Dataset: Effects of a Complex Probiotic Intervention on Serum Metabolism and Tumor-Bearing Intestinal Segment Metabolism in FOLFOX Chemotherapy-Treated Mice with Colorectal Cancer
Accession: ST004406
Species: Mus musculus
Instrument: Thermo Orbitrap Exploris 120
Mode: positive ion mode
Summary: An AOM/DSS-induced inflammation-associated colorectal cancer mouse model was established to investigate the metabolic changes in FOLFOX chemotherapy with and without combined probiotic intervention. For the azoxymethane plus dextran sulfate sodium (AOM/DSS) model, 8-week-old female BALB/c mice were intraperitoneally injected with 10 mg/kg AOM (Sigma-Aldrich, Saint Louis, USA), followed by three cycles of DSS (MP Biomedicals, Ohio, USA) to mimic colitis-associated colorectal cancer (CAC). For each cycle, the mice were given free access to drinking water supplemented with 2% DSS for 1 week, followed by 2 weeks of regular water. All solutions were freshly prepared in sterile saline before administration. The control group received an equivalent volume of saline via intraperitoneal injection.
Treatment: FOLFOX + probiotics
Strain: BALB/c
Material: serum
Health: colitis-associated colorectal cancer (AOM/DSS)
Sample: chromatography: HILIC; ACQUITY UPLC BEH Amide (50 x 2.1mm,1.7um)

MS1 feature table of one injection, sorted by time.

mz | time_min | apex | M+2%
163.050 | 0.20 | 2.2e5 | -
88.076 | 0.21 | 1.6e6 | -
247.087 | 0.21 | 1.5e6 | -
263.082 | 0.21 | 1.5e6 | -
685.204 | 0.26 | 2.8e6 | -
151.087 | 0.26 | 2.6e6 | -
231.043 | 0.26 | 2.3e6 | -
758.222 | 0.26 | 2.2e6 | -
1016.770 | 0.26 | 1.9e6 | -
590.482 | 0.26 | 1.7e6 | -
576.466 | 0.27 | 3.2e6 | -
696.520 | 0.27 | 3.2e6 | -
896.769 | 0.27 | 2.9e6 | -
894.754 | 0.27 | 2.6e6 | -
694.400 | 0.27 | 2.1e6 | -
628.495 | 0.27 | 2.0e6 | -
562.426 | 0.27 | 1.8e6 | -
898.785 | 0.27 | 1.7e6 | -
672.521 | 0.27 | 1.6e6 | -
892.738 | 0.27 | 1.5e6 | -
872.769 | 0.27 | 1.4e6 | -
385.274 | 0.27 | 1.3e6 | -
423.326 | 0.27 | 1.3e6 | -
728.406 | 0.27 | 1.3e6 | -
870.754 | 0.27 | 1.1e6 | -
623.505 | 0.27 | 1.1e6 | -
428.362 | 0.27 | 9.4e5 | -
614.485 | 0.27 | 7.5e5 | -
228.196 | 0.28 | 3.3e6 | -
367.336 | 0.28 | 1.7e6 | -
604.461 | 0.28 | 1.4e6 | -
792.592 | 0.31 | 3.5e6 | -
89.843 | 0.31 | 2.7e6 | -
92.510 | 0.31 | 2.0e6 | -
790.573 | 0.31 | 1.7e6 | -
87.062 | 0.31 | 1.7e6 | -
818.606 | 0.31 | 1.4e6 | -
854.568 | 0.31 | 1.1e6 | -
848.615 | 0.32 | 3.3e6 | -
90.065 | 0.32 | 3.3e6 | -
768.591 | 0.32 | 3.1e6 | -
746.606 | 0.32 | 3.0e6 | -
92.732 | 0.32 | 2.9e6 | -
86.951 | 0.32 | 2.8e6 | -
824.615 | 0.32 | 2.8e6 | -
89.729 | 0.32 | 2.7e6 | -
770.565 | 0.32 | 2.5e6 | -
766.575 | 0.32 | 2.4e6 | -
746.569 | 0.32 | 2.4e6 | -
92.957 | 0.32 | 2.1e6 | -
794.605 | 0.32 | 2.1e6 | -
744.553 | 0.32 | 2.1e6 | -
89.842 | 0.32 | 2.0e6 | -
90.290 | 0.32 | 1.7e6 | -
84.733 | 0.32 | 1.5e6 | -
811.524 | 0.32 | 1.4e6 | -
828.608 | 0.32 | 1.1e6 | -
85.843 | 0.32 | 1.1e6 | -
88.510 | 0.32 | 7.7e5 | -
201.645 | 0.32 | 6.6e5 | -
81.619 | 0.32 | 6.3e5 | -
196.652 | 0.32 | 6.1e5 | -
846.598 | 0.32 | 5.7e5 | -
189.645 | 0.32 | 5.4e5 | -
208.652 | 0.32 | 5.1e5 | -
202.652 | 0.32 | 5.0e5 | -
764.522 | 0.33 | 3.1e6 | -
768.552 | 0.33 | 2.7e6 | -
792.550 | 0.33 | 2.4e6 | -
87.625 | 0.33 | 2.1e6 | -
787.527 | 0.33 | 1.6e6 | -
776.573 | 0.33 | 1.5e6 | -
87.736 | 0.33 | 1.3e6 | -
779.606 | 0.33 | 1.2e6 | -
781.622 | 0.33 | 1.1e6 | -
777.588 | 0.33 | 1.1e6 | -
748.527 | 0.33 | 1.0e6 | -
748.582 | 0.33 | 7.5e5 | -
818.565 | 0.33 | 6.8e5 | -
727.575 | 0.35 | 2.8e6 | -
757.621 | 0.35 | 2.2e6 | -
717.590 | 0.35 | 2.0e6 | -
520.332 | 0.35 | 1.9e6 | -
785.652 | 0.35 | 1.8e6 | -
775.572 | 0.35 | 1.6e6 | -
428.374 | 0.35 | 1.4e6 | -
755.605 | 0.35 | 1.3e6 | -
564.359 | 0.35 | 9.1e5 | -
833.649 | 0.35 | 9.0e5 | -
799.668 | 0.35 | 9.0e5 | -
81.066 | 0.35 | 6.1e5 | -
426.358 | 0.36 | 3.5e6 | -
78.287 | 0.36 | 2.5e6 | -
690.562 | 0.36 | 1.5e6 | -
783.643 | 0.36 | 1.1e6 | -
448.342 | 0.36 | 9.9e5 | -
433.241 | 0.36 | 9.0e5 | -
753.591 | 0.36 | 8.8e5 | -
81.290 | 0.36 | 8.6e5 | -
424.342 | 0.36 | 7.0e5 | -
259.151 | 0.36 | 6.7e5 | -
86.729 | 0.36 | 5.1e5 | -
715.575 | 0.36 | 4.4e5 | -
90.410 | 0.36 | 3.7e5 | -
872.556 | 0.37 | 2.9e6 | 22
725.558 | 0.37 | 2.1e6 | -
741.530 | 0.37 | 1.8e6 | -
821.529 | 0.37 | 1.5e6 | -
295.211 | 0.37 | 1.5e6 | -
822.537 | 0.37 | 1.3e6 | -
186.149 | 0.37 | 4.1e5 | -
283.108 | 0.37 | 4.1e5 | -
172.133 | 0.38 | 1.9e6 | -
193.143 | 0.38 | 7.9e5 | -
342.336 | 0.38 | 7.0e5 | -
354.120 | 0.38 | 6.1e5 | -
366.337 | 0.38 | 5.1e5 | -
158.117 | 0.38 | 5.0e5 | -
702.213 | 0.38 | 4.4e5 | -
628.194 | 0.38 | 4.2e5 | -
776.232 | 0.38 | 3.7e5 | -
339.237 | 0.38 | 3.7e5 | -
582.243 | 0.38 | 3.2e5 | -
137.071 | 0.39 | 3.5e6 | -
203.081 | 0.39 | 2.8e6 | -
346.168 | 0.39 | 2.7e6 | -
298.222 | 0.39 | 1.6e6 | -
429.373 | 0.39 | 1.5e6 | -
147.055 | 0.39 | 1.3e6 | -
114.066 | 0.39 | 1.2e6 | -
171.149 | 0.39 | 8.9e5 | -
90.091 | 0.39 | 8.7e5 | -
356.264 | 0.39 | 7.7e5 | -
419.243 | 0.39 | 6.6e5 | -
470.131 | 0.39 | 6.5e5 | -
446.399 | 0.39 | 6.4e5 | -
614.483 | 0.39 | 4.4e5 | -
610.184 | 0.39 | 4.2e5 | -
684.202 | 0.39 | 3.8e5 | -
72.081 | 0.39 | 3.7e5 | -
540.447 | 0.39 | 3.6e5 | -
239.091 | 0.39 | 3.2e5 | -
132.102 | 0.39 | 3.2e5 | -
628.500 | 0.39 | 3.0e5 | -
225.076 | 0.39 | 2.9e5 | -
294.242 | 0.39 | 2.9e5 | -
685.203 | 0.39 | 2.7e5 | -
130.065 | 0.40 | 2.5e6 | -
169.076 | 0.40 | 2.2e6 | -
179.128 | 0.40 | 2.1e6 | -
117.102 | 0.40 | 1.9e6 | -
88.076 | 0.40 | 1.7e6 | -
174.079 | 0.40 | 1.7e6 | -
245.136 | 0.40 | 1.0e6 | -
270.191 | 0.40 | 9.0e5 | -
122.071 | 0.40 | 8.6e5 | -
146.060 | 0.40 | 8.4e5 | -
157.076 | 0.40 | 7.5e5 | -
103.075 | 0.40 | 7.0e5 | -
570.457 | 0.40 | 4.4e5 | -
526.431 | 0.40 | 4.3e5 | -
147.102 | 0.40 | 4.1e5 | -
99.055 | 0.40 | 3.2e5 | -
482.405 | 0.40 | 2.8e5 | -
199.180 | 0.40 | 2.2e5 | -
158.060 | 0.41 | 2.6e6 | -
317.211 | 0.41 | 2.1e6 | -
284.207 | 0.41 | 2.1e6 | -
108.056 | 0.41 | 2.0e6 | -
187.144 | 0.41 | 1.9e6 | -
125.071 | 0.41 | 1.9e6 | -
740.522 | 0.41 | 1.9e6 | -
790.536 | 0.41 | 1.7e6 | -
342.248 | 0.41 | 1.3e6 | -
114.091 | 0.41 | 1.1e6 | -
326.252 | 0.41 | 9.7e5 | -
314.216 | 0.41 | 8.0e5 | -
220.108 | 0.41 | 7.4e5 | -
172.087 | 0.41 | 5.0e5 | -
159.092 | 0.41 | 3.5e5 | -
277.216 | 0.41 | 3.5e5 | -
174.149 | 0.42 | 1.8e6 | -
221.092 | 0.42 | 1.7e6 | -
90.055 | 0.42 | 1.4e6 | -
165.112 | 0.42 | 1.4e6 | -
347.221 | 0.42 | 1.2e6 | -
219.076 | 0.42 | 1.1e6 | -
627.535 | 0.42 | 9.8e5 | -
254.196 | 0.42 | 7.4e5 | -
431.315 | 0.42 | 5.3e5 | -
142.123 | 0.42 | 4.4e5 | -
99.092 | 0.42 | 4.3e5 | -
415.321 | 0.42 | 4.1e5 | -
130.086 | 0.42 | 3.5e5 | -
288.290 | 0.43 | 3.3e6 | -
100.076 | 0.43 | 3.1e6 | -
802.620 | 0.43 | 3.0e6 | -
253.164 | 0.43 | 1.7e6 | -
213.102 | 0.43 | 1.4e6 | -
304.284 | 0.43 | 9.7e5 | -
122.081 | 0.43 | 5.9e5 | -
433.331 | 0.43 | 5.0e5 | -
102.128 | 0.45 | 2.8e6 | -
809.648 | 0.45 | 2.5e6 | -
281.174 | 0.45 | 1.9e6 | -
884.586 | 0.45 | 1.4e6 | -
783.636 | 0.45 | 1.3e6 | -
417.336 | 0.45 | 9.7e5 | -
448.342 | 0.45 | 7.9e5 | -
295.227 | 0.45 | 3.1e5 | -
130.159 | 0.45 | 2.8e5 | -
240.180 | 0.46 | 2.7e6 | -
727.574 | 0.46 | 2.4e6 | -
757.622 | 0.46 | 1.9e6 | -
218.092 | 0.46 | 1.8e6 | -
990.702 | 0.46 | 1.6e6 | -
725.558 | 0.46 | 1.5e6 | -
89.060 | 0.46 | 1.5e6 | -
233.078 | 0.46 | 1.2e6 | -
428.374 | 0.46 | 1.2e6 | -
212.149 | 0.46 | 1.1e6 | -
81.290 | 0.46 | 8.0e5 | -
781.622 | 0.46 | 6.0e5 | -
608.125 | 0.46 | 5.3e5 | -
800.667 | 0.46 | 3.9e5 | -
206.066 | 0.46 | 3.2e5 | -
89.738 | 0.46 | 3.0e5 | -
831.639 | 0.46 | 2.7e5 | -
78.287 | 0.47 | 2.8e6 | -
733.614 | 0.47 | 2.6e6 | -
717.590 | 0.47 | 1.9e6 | -
785.650 | 0.47 | 1.5e6 | -
253.143 | 0.47 | 1.5e6 | -
261.131 | 0.47 | 1.5e6 | -
675.542 | 0.47 | 1.4e6 | 20
118.086 | 0.47 | 1.3e6 | -
133.086 | 0.47 | 1.0e6 | -
168.123 | 0.47 | 7.4e5 | -
745.624 | 0.47 | 7.1e5 | -
77.951 | 0.47 | 6.6e5 | -
743.606 | 0.47 | 5.5e5 | -
279.159 | 0.47 | 4.8e5 | -
126.074 | 0.47 | 4.3e5 | -
801.681 | 0.47 | 3.9e5 | -
496.420 | 0.47 | 2.7e5 | -
81.177 | 0.47 | 2.1e5 | -
135.080 | 0.48 | 2.8e6 | -
321.131 | 0.48 | 2.8e6 | -
344.207 | 0.48 | 2.8e6 | -
337.105 | 0.48 | 2.0e6 | -
316.175 | 0.48 | 1.9e6 | -
306.264 | 0.48 | 1.5e6 | -
581.239 | 0.48 | 1.4e6 | -
277.105 | 0.48 | 1.1e6 | -
424.342 | 0.48 | 9.8e5 | -
305.157 | 0.48 | 7.4e5 | -
279.232 | 0.48 | 5.3e5 | -
756.606 | 0.48 | 4.8e5 | -
226.159 | 0.48 | 4.5e5 | -
593.476 | 0.48 | 3.5e5 | -
81.401 | 0.48 | 3.5e5 | -
90.410 | 0.48 | 3.0e5 | -
92.845 | 0.49 | 3.3e6 | -
86.096 | 0.49 | 3.2e6 | -
87.064 | 0.49 | 1.8e6 | -
245.059 | 0.49 | 1.6e6 | -
298.093 | 0.49 | 1.3e6 | -
451.164 | 0.49 | 7.4e5 | -
760.510 | 0.49 | 5.5e5 | -
718.595 | 0.50 | 9.2e5 | -
787.528 | 0.50 | 9.0e5 | -
759.503 | 0.50 | 5.7e5 | -
365.157 | 0.50 | 5.5e5 | -
102.091 | 0.50 | 4.1e5 | -
839.529 | 0.50 | 3.5e5 | -
470.384 | 0.50 | 3.4e5 | -
470.131 | 0.50 | 2.1e5 | -
189.644 | 0.50 | 2.0e5 | -
371.227 | 0.51 | 2.0e6 | -
778.535 | 0.51 | 1.8e6 | -
365.232 | 0.51 | 1.0e6 | -
409.183 | 0.51 | 9.1e5 | -
393.209 | 0.51 | 5.4e5 | -
400.342 | 0.51 | 5.3e5 | -
348.311 | 0.51 | 5.2e5 | -
170.071 | 0.51 | 4.4e5 | -
85.843 | 0.51 | 3.0e5 | -
199.001 | 0.51 | 3.0e5 | -
787.482 | 0.51 | 2.7e5 | -
81.619 | 0.51 | 2.0e5 | -
111.055 | 0.52 | 2.1e6 | -
538.431 | 0.52 | 1.7e6 | -
766.534 | 0.52 | 9.5e5 | -
244.263 | 0.52 | 7.5e5 | -
140.002 | 0.52 | 6.3e5 | -
181.028 | 0.52 | 3.4e5 | -
568.338 | 0.52 | 2.9e5 | -
786.504 | 0.53 | 1.5e6 | -
86.060 | 0.53 | 6.4e5 | -
724.527 | 0.53 | 5.6e5 | -
759.662 | 0.53 | 4.8e5 | -
804.592 | 0.54 | 1.5e6 | -
850.666 | 0.54 | 1.2e6 | -
804.630 | 0.54 | 1.2e6 | -
497.235 | 0.54 | 8.3e5 | -
770.606 | 0.54 | 8.2e5 | -
767.616 | 0.54 | 7.0e5 | -
825.657 | 0.54 | 6.2e5 | -
864.645 | 0.56 | 2.2e6 | -
870.539 | 0.56 | 2.1e6 | -
93.068 | 0.56 | 1.9e6 | -
776.557 | 0.56 | 1.6e6 | -
752.557 | 0.56 | 7.2e5 | -
780.592 | 0.56 | 7.1e5 | -
750.543 | 0.56 | 6.5e5 | -
91.177 | 0.57 | 3.1e6 | -
91.288 | 0.57 | 1.5e6 | -
208.653 | 0.57 | 1.2e6 | -
208.903 | 0.57 | 7.0e5 | -
202.903 | 0.57 | 6.0e5 | -
88.510 | 0.58 | 1.6e6 | -
201.645 | 0.58 | 1.3e6 | -
564.358 | 0.58 | 1.0e6 | -
202.652 | 0.58 | 8.6e5 | -
87.398 | 0.59 | 3.3e6 | -
92.731 | 0.59 | 3.0e6 | -
748.526 | 0.59 | 1.7e6 | -
195.644 | 0.59 | 7.7e5 | -
742.574 | 0.60 | 1.4e6 | -
795.571 | 0.60 | 9.9e5 | -
196.652 | 0.61 | 9.6e5 | -
85.843 | 0.62 | 2.3e6 | -
744.590 | 0.62 | 2.1e6 | -
828.613 | 0.62 | 1.8e6 | -
193.098 | 0.62 | 1.0e6 | -
189.639 | 0.62 | 9.0e5 | -
189.645 | 0.63 | 1.8e6 | -
794.566 | 0.63 | 1.8e6 | -
754.541 | 0.63 | 1.4e6 | -
189.767 | 0.63 | 1.4e6 | -
86.728 | 0.63 | 1.2e6 | -
85.955 | 0.63 | 1.2e6 | -
778.541 | 0.63 | 1.2e6 | -
834.552 | 0.63 | 1.1e6 | -
784.077 | 0.63 | 1.1e6 | -
88.503 | 0.63 | 1.0e6 | -
790.543 | 0.63 | 9.8e5 | -
190.148 | 0.63 | 9.6e5 | -
84.844 | 0.63 | 8.3e5 | -
189.894 | 0.63 | 7.5e5 | -
800.574 | 0.64 | 2.0e6 | -
770.061 | 0.64 | 1.7e6 | -
718.576 | 0.64 | 1.4e6 | -
190.018 | 0.64 | 9.8e5 | -
1148.843 | 0.64 | 9.3e5 | -
82.729 | 0.64 | 7.6e5 | -
81.731 | 0.65 | 1.7e6 | -
372.244 | 0.65 | 1.2e6 | -
720.588 | 0.65 | 1.1e6 | -
81.395 | 0.65 | 9.4e5 | -
720.554 | 0.67 | 2.4e6 | -
742.535 | 0.67 | 2.4e6 | -
86.096 | 0.67 | 2.2e6 | -
608.387 | 0.67 | 9.8e5 | -
718.536 | 0.68 | 1.5e6 | -
342.336 | 0.68 | 1.4e6 | -
804.607 | 0.68 | 1.2e6 | -
398.761 | 0.68 | 1.1e6 | -
428.337 | 0.68 | 9.3e5 | -
564.360 | 0.68 | 7.9e5 | -
750.602 | 0.68 | 5.7e5 | -
370.367 | 0.68 | 4.6e5 | -
529.529 | 0.69 | 2.7e6 | -
802.591 | 0.69 | 2.3e6 | -
573.555 | 0.69 | 2.0e6 | -
822.607 | 0.69 | 1.6e6 | -
86.060 | 0.69 | 1.5e6 | -
826.596 | 0.69 | 1.4e6 | -
150.058 | 0.69 | 9.5e5 | -
358.228 | 0.69 | 9.5e5 | -
426.322 | 0.69 | 7.3e5 | -
850.595 | 0.69 | 5.8e5 | -
852.608 | 0.69 | 4.2e5 | -
79.614 | 0.69 | 1.9e5 | -
617.584 | 0.70 | 9.9e5 | -
388.254 | 0.70 | 7.7e5 | -
400.305 | 0.70 | 6.2e5 | -
72.081 | 0.70 | 6.1e5 | -
258.279 | 0.70 | 5.7e5 | -
661.607 | 0.70 | 4.6e5 | -
310.222 | 0.70 | 3.6e5 | -
78.287 | 0.70 | 2.4e5 | -
111.055 | 0.71 | 3.3e6 | -
274.274 | 0.71 | 2.9e6 | -
866.625 | 0.71 | 1.9e6 | 29
822.560 | 0.71 | 1.1e6 | -
309.109 | 0.71 | 9.6e5 | -
414.336 | 0.71 | 7.8e5 | -
242.284 | 0.71 | 3.9e5 | -
810.501 | 0.71 | 3.1e5 | -
